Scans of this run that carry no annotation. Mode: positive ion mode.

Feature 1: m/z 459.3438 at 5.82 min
69.070 [76], 81.071 [103],
107.086 [86], 109.102 [95],
147.117 [111], 149.096 [159],
159.117 [90], 165.091 [105],
423.326 [95], 459.346 [1000]

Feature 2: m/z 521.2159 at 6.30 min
125.936 [192], 142.939 [204],
405.686 [71], 521.216 [1000]

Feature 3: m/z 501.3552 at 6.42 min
71.948 [42], 88.894 [41],
89.060 [122], 91.896 [44],
121.065 [58], 133.086 [49],
165.091 [55], 287.730 [46],
359.206 [48], 501.355 [1000]

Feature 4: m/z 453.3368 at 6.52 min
52.068 [60], 106.078 [79],
115.037 [1000], 166.207 [76]

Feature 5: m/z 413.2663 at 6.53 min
69.070 [103], 81.070 [141],
95.086 [108], 109.101 [110],
119.086 [105], 123.117 [111],
135.117 [98], 147.116 [127],
149.133 [109], 413.264 [1000]

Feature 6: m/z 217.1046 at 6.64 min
89.103 [55], 95.086 [95],
109.101 [57], 119.085 [64],
121.101 [122], 133.101 [64],
135.117 [75], 161.132 [135],
165.210 [57], 217.105 [1000]

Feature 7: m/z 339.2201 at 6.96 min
60.924 [44], 61.933 [43],
95.086 [57], 101.856 [56],
120.946 [55], 125.913 [52],
252.814 [55], 302.319 [61],
321.209 [314], 339.221 [1000]

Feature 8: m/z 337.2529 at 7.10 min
57.029 [172], 59.079 [255],
70.066 [192], 337.252 [1000]

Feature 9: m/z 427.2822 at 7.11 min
69.070 [96], 81.070 [93],
95.086 [182], 109.102 [134],
145.101 [72], 149.096 [232],
165.091 [912], 175.148 [69],
205.122 [180], 427.281 [1000]

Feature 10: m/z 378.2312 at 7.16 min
337.204 [348], 355.215 [1000],
356.218 [63], 373.227 [167],
378.229 [73]

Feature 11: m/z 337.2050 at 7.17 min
51.010 [186], 66.047 [260],
183.958 [250], 205.026 [268],
280.857 [295], 337.204 [1000]

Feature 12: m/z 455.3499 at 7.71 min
87.973 [55], 141.073 [164],
210.791 [54], 258.766 [47],
316.858 [56], 455.354 [1000]

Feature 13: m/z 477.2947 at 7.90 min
100.032 [62], 109.101 [72],
174.171 [69], 207.876 [61],
312.827 [63], 341.243 [239],
364.888 [71], 477.295 [1000]

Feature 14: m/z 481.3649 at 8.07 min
57.955 [49], 63.893 [36],
73.093 [39], 141.901 [40],
191.104 [149], 313.250 [64],
329.245 [62], 414.375 [46],
481.365 [1000]

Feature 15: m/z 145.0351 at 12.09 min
62.930 [62], 84.960 [354],
97.008 [87], 102.971 [96],
103.956 [35], 120.981 [47],
121.966 [381], 122.019 [1000],
145.035 [54]

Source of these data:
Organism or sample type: Rattus norvegicus
Acquired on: Q Exactive
Study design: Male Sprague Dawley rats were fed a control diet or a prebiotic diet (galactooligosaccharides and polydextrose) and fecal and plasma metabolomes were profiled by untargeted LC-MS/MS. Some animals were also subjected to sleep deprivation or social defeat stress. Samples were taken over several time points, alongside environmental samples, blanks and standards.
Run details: time: time point 3; method: C18 reverse phase, positive mode, Q Exactive; extract: methanol-water methanol-water (1:1); sleep: ad libitum; latitude and longitude as deposited: 42.06 N, 87.67 W; material: feces; strain: Sprague Dawley; treatment: prebiotic diet (GOS and polydextrose)
Study: ONR Primary - Stool and Plasma
Accession: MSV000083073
